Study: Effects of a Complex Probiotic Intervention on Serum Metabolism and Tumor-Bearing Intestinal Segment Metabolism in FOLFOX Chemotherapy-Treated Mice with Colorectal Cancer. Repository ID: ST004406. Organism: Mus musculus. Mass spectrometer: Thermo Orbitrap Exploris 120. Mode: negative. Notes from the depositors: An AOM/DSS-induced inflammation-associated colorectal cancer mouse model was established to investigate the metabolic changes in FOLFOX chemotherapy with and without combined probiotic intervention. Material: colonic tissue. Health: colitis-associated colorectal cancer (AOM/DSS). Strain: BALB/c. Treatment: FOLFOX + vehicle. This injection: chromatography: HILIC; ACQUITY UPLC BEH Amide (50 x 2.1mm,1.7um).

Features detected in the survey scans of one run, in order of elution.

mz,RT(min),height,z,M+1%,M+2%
402.999,3.30,4.4e5,-,-,-
524.937,3.30,3.6e5,-,-,-
365.030,3.30,3.3e5,1,19,-
442.934,3.30,3.1e5,-,-,-
463.008,3.30,3.0e5,1,15,15
458.965,3.30,2.7e5,-,-,-
220.944,3.30,2.4e5,-,-,-
302.947,3.30,2.4e5,-,-,-
278.986,3.30,2.2e5,-,-,-
194.905,3.30,2.0e5,-,-,-
482.926,3.30,2.0e5,-,-,-
545.012,3.30,2.0e5,-,-,-
320.996,3.30,1.9e5,-,-,-
400.923,3.30,1.6e5,-,-,-
225.994,3.30,9.6e4,-,-,-
590.966,3.31,7.4e5,-,-,-
508.963,3.31,6.3e5,-,-,-
426.960,3.31,6.1e5,-,-,-
442.991,3.31,5.0e5,-,-,-
548.955,3.31,4.5e5,-,-,-
672.968,3.31,4.2e5,-,-,-
466.952,3.31,3.7e5,-,-,-
485.002,3.31,3.5e5,-,-,-
630.958,3.31,3.4e5,-,-,-
606.940,3.31,3.0e5,-,-,-
696.929,3.31,2.9e5,-,-,-
524.994,3.31,2.3e5,-,-,-
532.926,3.31,1.7e5,-,-,-
754.973,3.31,1.7e5,-,-,-
649.008,3.31,1.3e5,-,-,-
116.972,3.32,1.2e5,-,-,-
664.984,3.32,6.7e4,-,-,-
170.043,3.33,4.0e5,-,-,-
175.072,3.33,1.8e5,-,-,-
634.977,3.33,9.7e4,-,-,-
683.466,3.33,8.2e4,-,-,-
233.030,3.33,7.6e4,-,-,-
646.039,3.34,1.0e6,1,20,-
564.037,3.34,9.3e5,1,16,-
540.075,3.34,9.0e5,1,17,-
482.034,3.34,8.4e5,1,11,-
234.046,3.34,8.2e5,-,-,-
283.112,3.34,7.7e5,-,-,-
127.001,3.34,6.7e5,-,-,-
728.042,3.34,6.4e5,-,-,-
152.044,3.34,6.4e5,-,-,-
215.039,3.34,6.3e5,-,-,-
562.057,3.34,5.9e5,-,-,-
622.078,3.34,5.1e5,1,20,-
670.000,3.34,5.0e5,-,-,-
400.031,3.34,4.4e5,-,-,-
447.118,3.34,4.4e5,-,-,-
365.115,3.34,4.1e5,-,-,-
586.018,3.34,4.0e5,-,-,-
668.021,3.34,4.0e5,-,-,-
752.003,3.34,3.6e5,1,28,-
529.121,3.34,3.5e5,-,-,-
622.496,3.34,3.4e5,-,-,-
274.039,3.34,3.4e5,-,-,-
213.016,3.34,3.2e5,-,-,-
428.020,3.34,3.2e5,-,-,-
663.497,3.34,3.2e5,-,-,-
633.487,3.34,3.1e5,-,-,-
504.016,3.34,3.0e5,-,-,-
587.998,3.34,2.8e5,-,-,-
158.009,3.34,2.7e5,-,-,-
581.494,3.34,2.7e5,-,-,-
834.006,3.34,2.6e5,-,-,-
750.024,3.34,2.5e5,-,-,-
281.107,3.34,2.5e5,-,-,-
605.455,3.34,2.5e5,-,-,-
810.045,3.34,2.5e5,-,-,-
645.467,3.34,2.4e5,-,-,-
580.505,3.34,2.3e5,-,-,-
510.483,3.34,2.2e5,-,-,-
611.124,3.34,2.2e5,-,-,-
704.081,3.34,2.2e5,-,-,-
422.013,3.34,2.1e5,-,-,-
551.102,3.34,2.0e5,-,-,-
171.027,3.34,1.9e5,-,-,-
621.507,3.34,1.9e5,-,-,-
687.459,3.34,1.9e5,2,53,-
693.962,3.34,1.7e5,-,-,-
340.010,3.34,1.7e5,-,-,-
691.983,3.34,1.7e5,-,-,-
704.500,3.34,1.6e5,-,-,-
624.057,3.34,1.6e5,-,-,-
628.010,3.34,1.5e5,-,-,-
539.503,3.34,1.5e5,-,-,-
916.009,3.34,1.5e5,-,-,-
669.014,3.34,1.5e5,-,-,-
609.980,3.34,1.4e5,-,-,-
185.020,3.34,1.3e5,-,-,-
857.969,3.34,1.2e5,-,-,-
658.438,3.34,1.2e5,-,-,-
698.450,3.34,1.2e5,-,-,-
564.453,3.34,1.2e5,-,-,-
633.104,3.34,1.1e5,-,-,-
727.471,3.34,9.9e4,-,-,-
688.450,3.34,9.3e4,-,-,-
752.421,3.34,9.2e4,-,-,-
363.250,3.34,9.2e4,-,-,-
604.967,3.34,6.9e4,-,-,-
634.476,3.35,3.4e5,-,-,-
552.472,3.35,2.8e5,-,-,-
563.465,3.35,2.4e5,-,-,-
646.457,3.35,2.2e5,2,51,-
717.087,3.35,2.2e5,-,-,-
775.967,3.35,1.9e5,-,-,-
730.018,3.35,1.7e5,-,-,-
892.048,3.35,1.6e5,-,-,-
522.463,3.35,1.5e5,-,-,-
540.493,3.35,1.4e5,-,-,-
773.986,3.35,1.2e5,-,-,-
617.436,3.35,1.2e5,-,-,-
575.445,3.35,1.2e5,-,-,-
832.028,3.35,1.2e5,-,-,-
781.442,3.35,1.1e5,-,-,-
551.986,3.35,1.1e5,-,-,-
337.235,3.35,9.3e4,-,-,-
729.452,3.35,8.6e4,-,-,-
592.485,3.37,3.6e5,-,-,-
551.484,3.37,3.2e5,-,-,-
675.478,3.37,2.8e5,-,-,-
674.488,3.37,2.8e5,-,-,-
593.474,3.37,2.8e5,2,40,-
604.466,3.37,2.3e5,-,-,-
686.469,3.37,1.9e5,-,-,-
616.446,3.37,1.7e5,-,-,-
728.460,3.37,1.7e5,-,-,-
757.481,3.37,1.6e5,-,-,-
699.439,3.37,1.5e5,-,-,-
657.448,3.37,1.5e5,-,-,-
745.500,3.37,1.4e5,-,-,-
769.461,3.37,1.4e5,-,-,-
810.463,3.37,1.2e5,-,-,-
739.452,3.37,1.0e5,-,-,-
663.998,3.37,9.1e4,-,-,-
581.995,3.37,9.0e4,-,-,-
676.470,3.37,8.7e4,-,-,-
711.421,3.37,8.1e4,-,-,-
241.216,3.37,8.0e4,-,-,-
633.033,3.38,7.7e5,-,-,-
122.022,3.38,3.3e5,-,-,-
411.989,3.38,3.2e5,1,30,-
884.953,3.38,2.5e5,-,-,-
671.932,3.38,2.2e5,-,-,-
546.472,3.38,2.1e5,-,-,-
716.480,3.38,2.0e5,-,-,-
744.909,3.38,1.8e5,-,-,-
141.002,3.38,1.6e5,-,-,-
487.929,3.38,1.4e5,-,-,-
892.884,3.38,1.3e5,-,-,-
578.449,3.38,1.3e5,-,-,-
740.441,3.38,1.3e5,-,-,-
827.920,3.38,1.1e5,-,-,-
1008.967,3.38,1.1e5,-,-,-
681.456,3.38,1.1e5,-,-,-
537.447,3.38,1.0e5,-,-,-
659.003,3.38,8.5e4,-,-,-
368.975,3.39,9.9e5,1,10,-
286.973,3.39,6.2e5,-,-,-
557.951,3.39,5.6e5,1,14,-
434.947,3.39,4.8e5,-,-,-
204.970,3.39,3.9e5,-,-,-
778.990,3.39,2.9e5,1,27,-
647.970,3.39,2.7e5,-,-,-
352.944,3.39,2.6e5,-,-,-
540.911,3.39,2.4e5,-,-,-
700.954,3.39,2.0e5,-,-,-
475.948,3.39,1.9e5,-,-,-
558.453,3.39,1.8e5,2,44,-
512.984,3.39,1.7e5,-,-,-
662.906,3.39,1.5e5,-,-,-
525.467,3.39,1.0e5,-,-,-
554.488,3.39,9.9e4,-,-,-
738.997,3.40,8.2e5,-,-,-
696.987,3.40,7.1e5,1,31,-
591.023,3.40,5.9e5,1,16,-
504.969,3.40,4.6e5,-,-,-
577.946,3.40,3.8e5,1,14,-
569.932,3.40,3.7e5,2,34,-
668.975,3.40,3.6e5,-,-,-
720.949,3.40,3.6e5,-,-,-
721.956,3.40,3.5e5,-,-,-
821.000,3.40,3.4e5,1,29,-
220.118,3.40,3.4e5,-,-,-
663.915,3.40,2.8e5,-,-,-
868.923,3.40,2.7e5,-,-,-
658.973,3.40,2.5e5,-,-,-
483.964,3.40,2.4e5,-,-,-
630.929,3.40,2.3e5,2,38,-
594.988,3.40,2.2e5,2,42,-
709.976,3.40,2.1e5,-,-,-
552.033,3.40,2.0e5,-,-,-
728.878,3.40,1.8e5,-,-,-
495.944,3.40,1.8e5,-,-,-
100.985,3.40,1.7e5,-,-,-
740.974,3.40,1.5e5,-,-,-
635.991,3.40,1.5e5,-,-,-
